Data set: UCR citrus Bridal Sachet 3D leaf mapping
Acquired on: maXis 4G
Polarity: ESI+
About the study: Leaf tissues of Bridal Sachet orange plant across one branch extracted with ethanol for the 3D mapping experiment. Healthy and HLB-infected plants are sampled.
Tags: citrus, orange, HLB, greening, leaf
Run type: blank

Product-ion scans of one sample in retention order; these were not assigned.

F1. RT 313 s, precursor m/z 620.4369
++++ [over 50%]:
620.437
+++ [20 to 50%]:
233.197	402.485	603.407	604.414
++ [5 to 20%]:
133.086	177.111	193.109	216.106	221.151	247.075	247.197	252.995	272.939	276.206	277.214	281.182	315.178	339.975	352.970	382.881	389.906	391.943	417.892	443.924	462.194	462.856	484.847	486.861	502.985	511.497	517.892	571.930	577.913	579.724	604.014

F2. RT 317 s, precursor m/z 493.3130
++++ [over 50%]:
493.314
++ [5 to 20%]:
133.091	194.996	237.006	251.042	259.105	274.880	289.916	310.998	325.011	350.934	355.393	386.967	391.150	400.036	405.007	417.184	444.938	453.101	467.800	473.299	490.440

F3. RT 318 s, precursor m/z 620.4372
++++ [over 50%]:
620.435
+++ [20 to 50%]:
603.394
++ [5 to 20%]:
88.047	121.066	133.084	165.080	166.094	168.995	171.038	171.085	177.132	182.974	208.875	209.119	221.138	233.185	252.980	275.072	277.211	310.936	317.039	323.980	327.209	355.765	419.769	467.068	468.900	476.047	477.821	477.989	478.814	510.851	546.901	598.857	604.409	607.086

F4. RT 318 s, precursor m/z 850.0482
++++ [over 50%]:
808.003
+++ [20 to 50%]:
808.996
++ [5 to 20%]:
106.029	158.071	173.996	185.953	206.003	236.959	245.936	249.917	253.952	266.928	285.159	298.005	307.932	358.926	370.148	446.870	534.848	546.170	560.815	592.029	617.856	637.851	640.775	645.391	655.974	675.977	713.482	733.428	735.878	794.516	801.893	817.427	845.516	850.052

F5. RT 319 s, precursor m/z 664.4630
++++ [over 50%]:
664.459
+++ [20 to 50%]:
277.215
++ [5 to 20%]:
89.062	117.090	132.981	133.086	169.016	177.111	178.061	207.103	233.200	234.164	261.029	275.161	278.218	299.024	321.237	322.906	331.175	345.203	359.046	387.046	461.274	488.360	522.788	526.854	535.329	589.028	594.805	598.879	604.040	625.089	647.430	648.440	655.780	661.040

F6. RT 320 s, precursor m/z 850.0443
++++ [over 50%]:
807.994
+++ [20 to 50%]:
809.001
++ [5 to 20%]:
82.947	245.934	256.984	269.917	296.975	297.928	299.960	335.944	367.072	409.953	411.964	419.981	458.899	471.960	472.882	479.948	487.857	505.915	523.948	559.894	568.872	622.150	624.806	634.755	675.988	693.980	695.986	696.907	807.617	807.851	810.008	845.529	846.544	850.044

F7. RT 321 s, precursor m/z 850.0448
++++ [over 50%]:
808.009
+++ [20 to 50%]:
809.013
++ [5 to 20%]:
143.071	169.974	243.938	244.922	246.921	248.923	299.926	337.945	372.887	374.991	404.944	432.943	470.375	471.935	492.903	504.863	513.017	521.405	620.736	635.978	639.789	657.838	693.992	698.789	707.069	711.799	732.849	768.067	785.395	786.420	796.627	804.091	810.002	850.050

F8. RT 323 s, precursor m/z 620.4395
++++ [over 50%]:
620.434
+++ [20 to 50%]:
133.085	233.199	277.218	603.425
++ [5 to 20%]:
89.059	121.066	133.035	165.093	167.025	177.105	233.232	251.083	278.211	279.151	309.947	322.253	367.858	389.858	394.031	426.902	433.984	455.978	476.964	491.314	492.290	496.497	498.020	516.365	522.885	523.006	542.853	559.394	568.417	603.388	604.424

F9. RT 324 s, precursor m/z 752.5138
++++ [over 50%]:
752.518
++ [5 to 20%]:
87.044	89.058	147.006	158.017	159.091	177.112	209.120	211.172	221.144	227.023	233.194	234.192	255.158	277.217	304.919	372.066	401.929	408.976	431.904	438.820	468.906	484.850	509.837	524.888	535.296	625.034	632.822	655.542	656.958	659.910	673.965	729.997	735.497	736.486	750.537

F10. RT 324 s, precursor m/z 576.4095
++++ [over 50%]:
576.408
+++ [20 to 50%]:
559.397
++ [5 to 20%]:
87.051	89.061	119.051	123.003	133.088	147.080	165.090	177.121	195.156	221.136	227.846	233.190	239.148	252.938	264.164	277.213	282.859	297.689	303.231	321.195	321.236	345.044	366.871	387.834	390.871	410.844	416.874	418.831	429.933	446.138	488.685	545.314	560.377	561.175

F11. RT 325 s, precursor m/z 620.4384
++++ [over 50%]:
620.438
+++ [20 to 50%]:
603.418	604.417
++ [5 to 20%]:
88.046	133.075	136.010	162.055	165.087	177.110	183.116	193.119	205.102	223.144	230.004	259.194	277.216	289.997	332.048	337.955	341.012	359.263	376.984	415.978	441.065	458.066	491.284	496.515	522.969	527.016	527.174	534.840	552.968	600.185	603.378	618.519	618.855

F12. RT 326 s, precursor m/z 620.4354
++++ [over 50%]:
620.435
+++ [20 to 50%]:
603.424
++ [5 to 20%]:
89.053	133.085	163.120	190.114	209.119	212.983	221.134	233.190	247.199	277.220	331.982	332.844	374.007	491.810	558.050	576.988	604.413	605.415
+ [up to 5%]:
165.088	177.107	207.144	327.198	346.061	383.413	492.296	503.486	506.041	507.878	521.915	541.029	542.854	562.913	576.140	580.227

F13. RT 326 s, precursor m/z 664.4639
++++ [over 50%]:
664.461
+++ [20 to 50%]:
647.431
++ [5 to 20%]:
87.049	122.068	133.083	135.121	165.091	179.036	194.169	199.099	217.072	231.189	233.191	259.186	277.217	277.952	317.936	321.246	372.408	383.026	396.879	398.900	412.802	419.208	419.246	435.217	436.949	454.844	483.880	501.962	505.541	527.330	548.859	576.788	597.363	619.773

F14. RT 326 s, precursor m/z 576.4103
++++ [over 50%]:
576.408
+++ [20 to 50%]:
89.059	277.218	559.386
++ [5 to 20%]:
88.048	119.050	121.064	122.070	133.085	146.969	163.110	165.091	177.110	221.140	225.025	233.194	237.139	264.166	277.096	278.216	292.910	301.180	359.933	401.866	455.905	456.990	462.825	472.963	473.053	473.900	526.504	527.005	543.495	553.005	555.509	560.392

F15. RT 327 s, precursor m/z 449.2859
++++ [over 50%]:
449.290
++ [5 to 20%]:
84.957	167.017	178.133	219.863	231.071	232.974	271.997	273.919	302.944	352.917	353.252	354.221	376.244	390.012	407.169	409.012	418.487	426.881	441.933	443.299	447.051

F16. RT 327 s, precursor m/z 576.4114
++++ [over 50%]:
559.379	576.418
+++ [20 to 50%]:
233.190	526.503
++ [5 to 20%]:
89.059	107.067	117.069	128.087	131.004	133.084	135.920	163.111	177.112	187.994	257.892	277.215	290.917	314.942	345.194	370.052	379.903	402.361	403.022	432.868	443.128	447.267	463.011	474.950	486.989	499.364	527.273	533.533	549.008	560.433	561.415	573.090

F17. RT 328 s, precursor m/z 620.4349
++++ [over 50%]:
603.413	620.443
+++ [20 to 50%]:
233.187	277.218
++ [5 to 20%]:
113.132	121.066	131.076	133.093	165.093	166.092	211.183	221.132	279.224	307.906	322.068	365.285	377.868	393.817	409.292	413.095	420.938	423.007	453.302	471.325	491.278	525.090	553.884	559.346	581.072	603.476	604.427	605.407	616.911
+ [up to 5%]:
224.883	245.932	360.789

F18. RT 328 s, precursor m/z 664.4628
++++ [over 50%]:
664.461
+++ [20 to 50%]:
133.086	647.442	648.435
++ [5 to 20%]:
89.056	147.079	147.105	149.134	177.106	177.123	211.133	222.935	233.198	261.224	265.961	275.234	277.212	278.127	321.236	335.056	349.815	399.037	424.828	432.942	461.854	482.908	516.893	535.302	537.304	545.317	551.109	559.370	571.514	579.525	590.929	640.054

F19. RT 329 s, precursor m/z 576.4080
++++ [over 50%]:
576.407
+++ [20 to 50%]:
559.383
++ [5 to 20%]:
121.106	133.084	223.073	233.195	277.216	353.224	447.267	560.387
+ [up to 5%]:
89.054	107.070	117.089	119.052	165.088	168.105	234.200	277.188	283.170	313.926	321.240	323.250	337.035	389.945	418.747	442.484	454.025	465.995	470.063	497.353	520.784	526.968	531.985	550.900	559.263	567.370

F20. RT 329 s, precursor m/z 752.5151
++++ [over 50%]:
752.519
+++ [20 to 50%]:
247.208
++ [5 to 20%]:
115.961	129.048	147.076	161.045	169.029	177.111	202.992	233.191	243.119	259.204	297.175	328.812	331.083	331.150	347.174	380.859	411.887	436.764	480.863	511.539	559.387	622.190	631.870	649.068	677.666	683.377	689.050	703.539	711.951	716.085	735.471	736.487
+ [up to 5%]:
396.809	524.884

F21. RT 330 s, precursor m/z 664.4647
++++ [over 50%]:
664.464
++ [5 to 20%]:
89.059	133.081	158.034	233.194	277.230	438.721	449.931	535.297	539.874	542.125	647.445	648.435
+ [up to 5%]:
103.034	147.089	165.100	191.111	203.020	211.133	221.131	283.176	303.137	372.234	418.883	436.138	440.884	479.521	504.966	508.926	521.406	545.024	545.188	573.754	600.973	616.818	618.041

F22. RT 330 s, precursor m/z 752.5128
++++ [over 50%]:
752.506
+++ [20 to 50%]:
221.133	277.212
++ [5 to 20%]:
152.890	177.117	219.049	233.195	248.921	279.163	281.040	309.903	356.833	382.992	459.771	466.818	485.299	498.368	508.670	519.085	542.151	554.135	554.349	558.749	614.943	616.863	618.949	640.437	654.312	656.880	707.969	711.951	713.977	714.304	726.010	735.483	736.480

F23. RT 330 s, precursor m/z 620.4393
++++ [over 50%]:
620.437
++ [5 to 20%]:
89.057	91.057	133.088	135.078	165.011	177.109	177.129	191.123	207.058	233.196	245.979	249.876	277.220	283.956	288.919	289.019	319.230	321.238	373.967	479.542	493.282	559.393	603.219	603.414	604.427
+ [up to 5%]:
185.949	253.180	253.914	275.217	341.018	542.835	558.021	566.551	591.223	615.403

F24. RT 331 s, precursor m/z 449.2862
++++ [over 50%]:
449.283
++ [5 to 20%]:
155.067	167.003	206.962	268.160	269.984	355.834	358.936	373.100	391.938
+ [up to 5%]:
89.059	359.244	432.923

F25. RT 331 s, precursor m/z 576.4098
++++ [over 50%]:
576.413
+++ [20 to 50%]:
559.386
++ [5 to 20%]:
121.065	122.065	133.089	150.068	163.114	177.104	192.006	233.204	255.157	277.208	283.181	359.217	499.488	526.490	529.999	560.393	561.380
+ [up to 5%]:
87.043	147.044	147.081	233.140	282.060	309.198	325.074	376.934	397.881	409.295	442.715	448.253	454.259	478.010	500.894	515.362	552.081

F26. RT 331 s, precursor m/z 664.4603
++++ [over 50%]:
664.466
+++ [20 to 50%]:
233.189
++ [5 to 20%]:
117.073	121.063	131.069	133.087	147.079	149.092	165.094	209.113	277.216	341.816	402.940	647.436
+ [up to 5%]:
133.058	134.088	211.133	217.176	234.195	247.207	265.171	309.192	406.891	412.801	417.013	449.953	464.179	484.589	497.221	523.302	535.304	550.261	570.518	600.033	618.802	647.946

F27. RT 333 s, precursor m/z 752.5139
++++ [over 50%]:
752.510
+++ [20 to 50%]:
233.188	735.479
++ [5 to 20%]:
87.041	89.061	134.091	150.061	191.097	191.116	200.950	209.114	231.007	233.035	235.134	235.972	236.896	269.928	277.205	278.221	279.144	324.920	434.962	481.947	486.993	518.005	631.657	637.695	639.441	640.955	647.954	652.846	660.772	709.003	711.990	712.948	736.511

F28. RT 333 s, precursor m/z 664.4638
++++ [over 50%]:
664.463
+++ [20 to 50%]:
647.431
++ [5 to 20%]:
121.065	165.088	234.191	450.929	649.431
+ [up to 5%]:
123.080	131.071	133.092	175.094	219.131	221.135	233.189	239.093	259.208	277.222	302.910	305.097	309.187	312.926	321.238	321.278	373.856	393.140	394.861	429.083	446.238	468.883	532.978	538.330	546.952	570.101	577.012	607.448	648.404

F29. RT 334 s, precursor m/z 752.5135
++++ [over 50%]:
752.519
+++ [20 to 50%]:
233.189
++ [5 to 20%]:
132.990	133.086	177.109	195.044	209.120	240.848	259.031	277.211	291.980	303.257	332.901	336.132	356.918	360.835	397.380	460.758	470.442	479.232	519.892	572.652	580.024	588.899	597.868	616.846	619.164	620.522	629.060	652.897	668.358	701.567	711.949	735.465	736.476	736.521

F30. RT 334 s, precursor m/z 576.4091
++++ [over 50%]:
576.407
+++ [20 to 50%]:
277.214
++ [5 to 20%]:
89.061	121.063	133.079	136.107	233.194	241.016	259.207	270.962	278.218	321.238	395.751	395.880	396.840	402.008	484.871	526.494	526.537	530.998	540.009	559.386	560.402	569.343
+ [up to 5%]:
221.139	232.929	303.216	341.154	351.078	353.217	385.161	403.226	420.871	505.780	550.013	559.468

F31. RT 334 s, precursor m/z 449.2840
++++ [over 50%]:
449.290
++ [5 to 20%]:
201.102	256.926	257.022	302.950	354.925	362.417	378.917	383.128	399.924	404.011	430.314	444.282
+ [up to 5%]:
199.801	219.123	307.001	316.931	416.905

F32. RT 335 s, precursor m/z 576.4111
++++ [over 50%]:
559.388	576.414
+++ [20 to 50%]:
560.388
++ [5 to 20%]:
89.062	119.050	119.084	121.050	121.066	133.085	135.096	150.081	188.005	208.957	209.110	221.141	228.970	233.194	277.223	298.161	308.882	314.882	340.997	341.937	399.932	409.295	433.895	433.973	442.964	489.725	505.110	518.860	539.152	541.314	547.511	553.498	561.387

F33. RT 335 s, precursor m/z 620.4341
++++ [over 50%]:
620.436
+++ [20 to 50%]:
89.058	133.086	233.189	603.414
++ [5 to 20%]:
121.063	165.084	193.117	218.056	234.226	248.861	277.212	387.133	421.118	423.971	431.980	527.015	558.014	572.553	575.042	604.253	604.409	605.411
+ [up to 5%]:
132.985	135.149	234.189	362.934	398.928	419.772	455.986	466.976	475.968	476.014	477.003	493.293	574.053

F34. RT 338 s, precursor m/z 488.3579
++++ [over 50%]:
471.329	488.361
+++ [20 to 50%]:
133.085	165.089	177.111	359.212	472.333
++ [5 to 20%]:
147.077	163.078	196.996	209.117	210.113	233.132	234.191	241.077	250.027	259.208	265.162	275.880	277.079	277.204	277.229	306.948	321.236	338.958	346.430	361.216	372.920	396.932	415.064	420.969	421.871	466.926	472.187	473.242	481.068

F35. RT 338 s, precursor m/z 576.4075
++++ [over 50%]:
559.383	576.414
++ [5 to 20%]:
90.062	133.087	164.987	165.088	166.091	177.095	177.113	209.121	220.955	221.134	277.213	278.212	294.033	318.210	321.239	385.066	483.031	483.722	526.506	559.286	560.396	561.385
+ [up to 5%]:
184.999	234.191	299.900	311.259	354.859	375.895	420.923	448.253	502.491	527.011	531.078	541.014

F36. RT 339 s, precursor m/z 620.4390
++++ [over 50%]:
620.431
+++ [20 to 50%]:
603.411
++ [5 to 20%]:
89.061	90.062	233.191	234.188	288.101	322.889	423.890	559.021	604.364	604.422	605.416
+ [up to 5%]:
117.066	121.065	133.080	148.086	165.094	168.111	173.091	207.953	243.111	277.227	278.206	306.909	321.236	322.241	351.066	352.001	353.960	444.921	488.849	529.090	533.199	603.283	604.499

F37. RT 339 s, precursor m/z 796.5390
++++ [over 50%]:
796.547
+++ [20 to 50%]:
133.086	233.178
++ [5 to 20%]:
113.129	119.049	177.117	191.881	193.117	213.156	235.046	247.979	256.103	277.218	314.855	323.010	332.057	342.927	356.683	403.034	428.864	439.845	478.194	580.798	599.656	608.802	650.842	670.992	672.917	678.227	724.978	728.689	775.019	779.517	793.489
+ [up to 5%]:
516.122	549.950

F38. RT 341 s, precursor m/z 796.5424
++++ [over 50%]:
796.535
+++ [20 to 50%]:
165.093
++ [5 to 20%]:
89.062	133.083	207.108	223.141	233.188	233.837	237.147	248.911	257.106	269.118	277.211	314.936	319.982	376.897	430.946	518.739	524.899	535.034	541.801	565.972	567.703	569.691	598.897	623.825	661.236	665.744	672.893	691.511	724.966	730.975	751.783	779.535	782.452	790.319

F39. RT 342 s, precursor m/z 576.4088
++++ [over 50%]:
576.412
+++ [20 to 50%]:
559.375
++ [5 to 20%]:
133.085	144.093	165.088	233.184	255.152	268.946	277.215	277.244	278.224	447.260	541.372	560.383	561.386
+ [up to 5%]:
109.098	147.081	175.112	177.111	187.999	218.982	232.050	259.207	278.967	286.999	317.054	319.997	330.854	383.273	448.247	454.827	473.224	526.514	535.087	548.034	570.820

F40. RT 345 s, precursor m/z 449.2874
++++ [over 50%]:
449.285
++ [5 to 20%]:
113.128	149.028	213.007	221.136	222.950	233.190	316.173	321.380	339.177	362.918	368.903	387.227	393.677	429.313
+ [up to 5%]:
149.006	277.204	320.957	378.888	407.950
